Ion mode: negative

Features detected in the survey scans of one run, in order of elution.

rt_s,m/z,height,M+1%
1036,613.422,3.5e1,-
1036,910.680,3.0e1,-
1036,926.657,6.2e1,-
1036,959.689,5.4e1,-
1036,941.675,5.3e1,-
1036,953.661,4.6e1,-
1036,711.591,3.7e1,-
1036,936.682,3.2e1,-
1036,721.539,3.2e1,-
1036,1010.723,2.2e1,-
1036,851.625,2.1e1,-
1036,644.447,1.6e1,-
1037,773.586,4.9e1,-
1037,113.925,4.3e1,-
1037,833.612,4.2e1,-
1037,791.568,2.4e1,-
1038,349.239,5.4e1,-
1038,101.931,4.2e1,-
1038,769.645,3.9e1,-
1038,483.344,3.8e1,-
1038,925.227,2.6e1,-
1038,523.341,2.4e1,-
1038,339.208,2.4e1,-
1038,1023.726,4.4e1,-
1038,821.562,4.3e1,-
1038,861.613,3.8e1,-
1038,799.594,3.7e1,-
1038,137.892,2.7e1,-
1038,892.664,2.7e1,-
1039,897.664,6.4e1,-
1039,994.728,5.4e1,-
1039,803.588,4.2e1,-
1039,199.852,3.6e1,-
1039,808.631,2.2e1,-
1039,937.658,6.7e1,86
1039,779.620,5.6e1,-
1039,737.568,4.0e1,-
1039,995.754,3.4e1,-
1040,933.676,6.0e1,-
1040,985.623,4.2e1,-
1040,729.518,4.0e1,-
1040,999.579,3.5e1,-
1040,1016.611,2.5e1,-
1040,219.845,2.1e1,-
1040,200.855,3.7e1,-
1040,728.507,3.4e1,-
1040,988.619,3.3e1,-
1041,783.624,6.4e1,-
1041,1008.715,6.0e1,-
1041,1049.746,3.4e1,-
1041,972.670,2.1e1,-
1041,1006.709,3.9e1,-
1041,691.541,3.5e1,-
1041,826.596,1.7e1,-
1042,727.518,5.7e1,-
1042,942.687,3.4e1,-
1042,1015.576,2.7e1,-
1042,741.510,6.2e1,-
1042,574.434,3.5e1,-
1042,483.337,3.3e1,-
1042,712.530,2.9e1,-
1042,1123.741,2.8e1,-
1042,713.179,2.0e1,-
1043,820.565,5.2e1,-
1043,667.515,4.6e1,-
1043,821.579,3.6e1,-
1043,585.390,3.4e1,-
1043,747.593,2.5e1,-
1043,779.630,6.8e1,-
1043,1035.730,6.1e1,-
1043,926.671,5.2e1,-
1043,170.835,4.9e1,-
1043,234.820,4.1e1,-
1043,1033.738,3.8e1,-
1043,950.693,3.2e1,-
1043,1051.733,3.1e1,-
1043,816.612,2.2e1,-
1043,966.677,2.1e1,-
1044,922.645,6.7e1,-
1044,933.678,6.5e1,55
1044,627.451,5.4e1,-
1044,958.664,4.6e1,-
1044,839.612,4.5e1,-
1044,928.673,3.8e1,-
1044,956.678,3.3e1,-
1044,780.620,3.3e1,-
1044,691.565,3.1e1,-
1044,802.578,1.7e1,-
1044,991.707,5.4e1,-
1044,884.648,4.3e1,-
1044,954.656,4.1e1,-
1044,951.670,4.0e1,-
1044,1079.777,3.9e1,-
1044,339.201,1.7e1,-
1044,563.521,1.6e1,-
1045,1037.720,4.4e1,-
1045,799.607,3.7e1,-
1045,869.640,2.6e1,-
1045,153.867,2.5e1,-
1045,936.654,4.0e1,-
1045,1001.631,3.6e1,-
1045,1033.720,3.2e1,-
1046,753.570,4.1e1,-
1046,505.335,3.9e1,-
1046,199.854,2.6e1,-
1046,949.665,4.9e1,-
1046,1063.777,2.7e1,-
1047,695.534,4.3e1,-
1047,132.901,3.9e1,-
1047,961.677,3.3e1,-
1047,955.671,2.8e1,-
1047,707.511,2.8e1,-
1047,957.671,5.8e1,-
1047,939.655,4.3e1,-
1047,986.643,3.6e1,-
1048,200.859,4.9e1,-
1048,820.555,4.5e1,-
1048,924.653,4.2e1,-
1048,1005.682,4.1e1,-
1048,164.836,3.5e1,-
1048,555.412,1.6e1,-
1048,1099.768,1.3e1,-
1048,719.560,6.6e1,-
1048,714.510,5.3e1,-
1048,953.653,5.0e1,-
1048,627.442,4.4e1,-
1048,164.838,4.2e1,-
1049,769.637,5.7e1,-
1049,789.553,3.7e1,-
1049,995.713,3.2e1,-
1049,629.423,2.4e1,-
1049,168.837,4.4e1,-
1049,797.594,4.2e1,-
1049,788.574,3.7e1,-
1049,1037.756,2.9e1,-
1050,994.731,6.3e1,-
1050,935.670,5.1e1,-
1050,793.597,3.6e1,-
1050,853.618,2.2e1,-
1050,841.638,2.1e1,-
1050,911.667,4.8e1,-
1050,1079.768,4.8e1,-
1050,999.571,4.5e1,-
1050,988.657,3.9e1,-
1050,174.831,2.7e1,-
1050,438.341,2.3e1,-
1051,906.673,2.5e1,-
1051,798.622,2.1e1,-
1051,264.167,2.0e1,-
1051,236.818,1.7e1,-
1051,172.831,4.6e1,-
1051,1009.722,4.5e1,-
1051,897.664,4.2e1,-
1051,265.158,2.0e1,-
1051,176.841,1.5e1,-
1052,787.577,5.9e1,-
1052,831.603,5.6e1,-
1052,117.923,4.7e1,-
1052,200.855,4.3e1,-
1052,1064.771,1.8e1,-
1052,905.674,6.1e1,-
1052,803.575,4.7e1,-
1052,841.620,3.2e1,-
1052,1080.773,2.5e1,-
1052,816.591,2.4e1,-
1052,469.342,1.9e1,-
1053,170.833,6.9e1,-
1053,960.652,3.1e1,-
1053,293.171,1.8e1,-
1053,939.669,6.1e1,-
1053,832.613,5.1e1,-
1053,485.292,4.8e1,-
1053,949.669,4.8e1,-
1053,709.548,2.9e1,-
1053,954.630,2.6e1,-
1053,628.437,2.5e1,-
1053,633.519,2.1e1,-
1053,810.625,2.1e1,-
1054,860.632,6.0e1,-
1054,349.240,5.7e1,-
1054,700.496,5.7e1,-
1054,585.412,3.6e1,-
1054,1036.715,3.5e1,-
1054,942.666,3.4e1,-
1054,1049.715,3.1e1,-
1054,453.336,2.6e1,-
1054,895.656,2.5e1,-
1054,912.647,2.4e1,-
1054,823.626,2.3e1,-
1054,433.343,1.7e1,-
1054,944.685,5.9e1,-
1054,927.681,5.0e1,-
1054,1005.706,4.2e1,63
1054,820.556,4.2e1,-
1054,799.602,4.2e1,-
1054,527.448,3.8e1,-
1054,731.497,2.8e1,-
1054,784.610,2.7e1,-
1054,979.662,2.6e1,-
1055,992.721,6.0e1,-
1055,1051.769,3.1e1,-
1055,884.650,2.5e1,-
1055,794.616,2.4e1,-
1055,854.641,1.8e1,-
1055,973.652,5.4e1,-
1055,706.576,4.1e1,-
1055,712.532,3.0e1,-
1055,656.506,2.8e1,-
1055,925.250,2.2e1,-
1055,713.182,2.1e1,-
1055,968.643,2.0e1,-
1056,987.660,3.9e1,-
1056,988.612,3.6e1,-
1056,762.608,3.1e1,-
1056,975.646,2.8e1,-
1056,956.661,1.9e1,-
1056,647.544,1.7e1,-
1056,938.651,5.7e1,-
1056,753.563,4.5e1,-
1056,727.492,4.2e1,-
1056,955.674,3.1e1,-
1056,571.400,2.3e1,-
1056,406.271,2.1e1,-
1056,737.592,1.9e1,-
1057,225.798,5.8e1,-
1057,221.804,5.6e1,-
1057,1000.594,2.9e1,-
1057,1022.725,6.4e1,-
1057,766.622,5.1e1,-
1057,805.605,4.6e1,-
1057,897.650,4.3e1,-
1057,780.636,3.7e1,-
1057,977.671,2.9e1,-
1057,809.637,2.5e1,-
1057,114.937,1.9e1,-
1058,195.809,6.7e1,-
1058,795.615,5.3e1,-
1058,934.664,3.3e1,-
1058,963.669,3.2e1,-
1058,849.634,3.0e1,-
1058,927.678,5.1e1,-
1058,1035.730,5.0e1,-
1058,531.425,3.1e1,-
1058,1006.697,2.7e1,-
1059,959.670,6.5e1,-
1059,495.327,5.2e1,-
1059,1000.616,3.6e1,-
1059,1049.724,3.0e1,-
1059,1020.732,1.8e1,-
1059,859.625,6.9e1,-
1059,993.735,6.5e1,-
1059,905.669,4.7e1,-
1059,898.675,3.6e1,-
1059,862.616,3.5e1,-
1059,804.566,3.4e1,-
1059,942.686,3.2e1,-
1059,155.863,1.8e1,-
1060,168.838,4.2e1,-
1060,854.614,2.7e1,-
1060,433.339,1.8e1,-
1060,172.832,5.4e1,-
1060,815.597,4.8e1,-
1060,799.591,4.4e1,-
1060,940.677,4.2e1,-
1060,137.893,3.6e1,-
1060,853.628,2.9e1,-
1060,693.532,2.6e1,-
1060,406.276,2.4e1,-
1061,994.749,5.5e1,-
1061,941.693,4.9e1,-
1061,656.525,4.9e1,-
1061,681.494,3.6e1,-
1061,906.695,3.4e1,-
1061,672.532,3.1e1,-
1061,809.611,2.8e1,-
1061,717.509,2.2e1,-
1061,712.534,3.8e1,-
1061,978.696,2.6e1,-
1061,830.616,2.5e1,-
1062,1036.721,2.9e1,-
1062,857.621,2.3e1,-
1062,395.258,1.9e1,-
1062,713.509,6.5e1,-
1062,349.237,6.0e1,-
1062,987.629,4.7e1,-
1062,962.639,3.3e1,-
1062,1037.753,3.0e1,-
1062,277.150,2.1e1,-
1063,845.618,6.6e1,-
1063,939.676,5.9e1,-
1063,911.665,4.4e1,-
1063,755.558,3.4e1,-
1063,1027.559,1.2e1,-
1063,711.520,5.4e1,-
1063,949.668,4.4e1,-
1063,174.830,3.3e1,-
1063,754.606,3.0e1,-
1063,1049.740,2.7e1,-
1064,875.658,6.8e1,-
1064,762.597,5.4e1,-
1064,779.620,5.0e1,-
1064,766.629,4.9e1,-
1064,113.926,4.0e1,-
1064,988.639,3.8e1,-
1064,898.670,3.4e1,-
1064,574.452,2.8e1,-
1064,742.538,1.7e1,-
1064,875.685,6.3e1,-
1064,466.349,5.9e1,-
1064,713.518,5.8e1,-
1064,803.565,4.5e1,-
1064,117.926,4.4e1,-
1064,199.853,4.4e1,-
1064,807.614,3.3e1,-
1064,818.583,2.6e1,-
1064,713.193,1.9e1,-
1065,961.655,5.6e1,-
1065,1035.719,4.5e1,-
1065,1005.703,4.4e1,-
1065,934.661,3.5e1,-
1065,1055.610,3.1e1,-
1065,468.319,1.8e1,-
1065,617.564,1.6e1,-
1065,972.678,3.6e1,-
1065,1051.735,2.6e1,-
1066,987.610,4.9e1,-
1066,935.682,4.6e1,-
1066,101.932,3.7e1,-
1066,895.664,2.9e1,-
1066,1014.598,2.2e1,-
1066,944.686,6.4e1,-
1066,485.290,5.3e1,-
1066,1063.752,3.1e1,-
1066,153.869,2.6e1,-
1066,925.235,1.9e1,-
1067,200.855,4.5e1,-
1068,223.802,3.9e1,-
1069,103.913,5.8e1,-
1069,147.904,4.7e1,-
1070,681.552,6.8e1,-
1071,200.811,3.8e1,-
1071,260.770,2.5e1,-
1072,196.813,5.8e1,-
1072,132.870,1.1e1,-
1072,203.803,3.0e1,-
1072,246.773,2.0e1,-
1073,395.614,2.6e1,-
1074,176.833,5.7e1,-
1074,206.828,3.3e1,-
1074,232.775,2.0e1,-
1074,120.899,1.2e1,-
1074,233.781,3.0e1,-
1074,394.693,2.8e1,-
1074,177.846,2.7e1,-
1074,115.921,2.4e1,-
1075,181.839,3.9e1,-
1075,313.727,1.7e1,-
1075,157.929,1.0e1,-
1075,404.721,3.5e1,-
1075,550.645,3.0e1,-
1075,129.870,2.8e1,-
1075,513.633,2.6e1,-
1075,634.569,2.2e1,-
1075,159.861,2.0e1,-
1076,564.656,2.0e1,-
1076,207.833,5.8e1,-
1076,287.801,5.7e1,-
1076,523.656,2.1e1,-
1076,124.888,1.8e1,-
1076,583.617,1.3e1,-
1077,134.875,6.8e1,-
1077,182.858,3.2e1,-
1077,172.872,2.8e1,-
1077,178.864,2.7e1,-
1077,136.873,6.1e1,-
1077,138.871,5.6e1,-
1077,414.755,4.0e1,-
1077,208.836,3.6e1,-
1077,137.006,3.0e1,-
1077,130.881,2.5e1,-
1077,117.931,1.7e1,-
1077,171.873,1.1e1,-
1078,324.767,5.1e1,-
1078,103.919,2.9e1,-
1078,443.735,2.5e1,-
1078,138.910,2.5e1,-
1078,486.696,2.2e1,-
1078,572.674,9.1e0,-
1078,136.910,6.8e1,-
1078,560.674,4.4e1,-
1078,145.932,3.5e1,-
1078,186.875,2.2e1,-
1078,280.766,1.2e1,-
1079,263.871,6.6e1,-
1079,164.844,4.2e1,-
1079,135.902,3.7e1,-
1079,716.627,2.5e1,-
1079,619.646,1.8e1,-
1079,625.630,1.4e1,-
1079,757.544,1.9e1,-
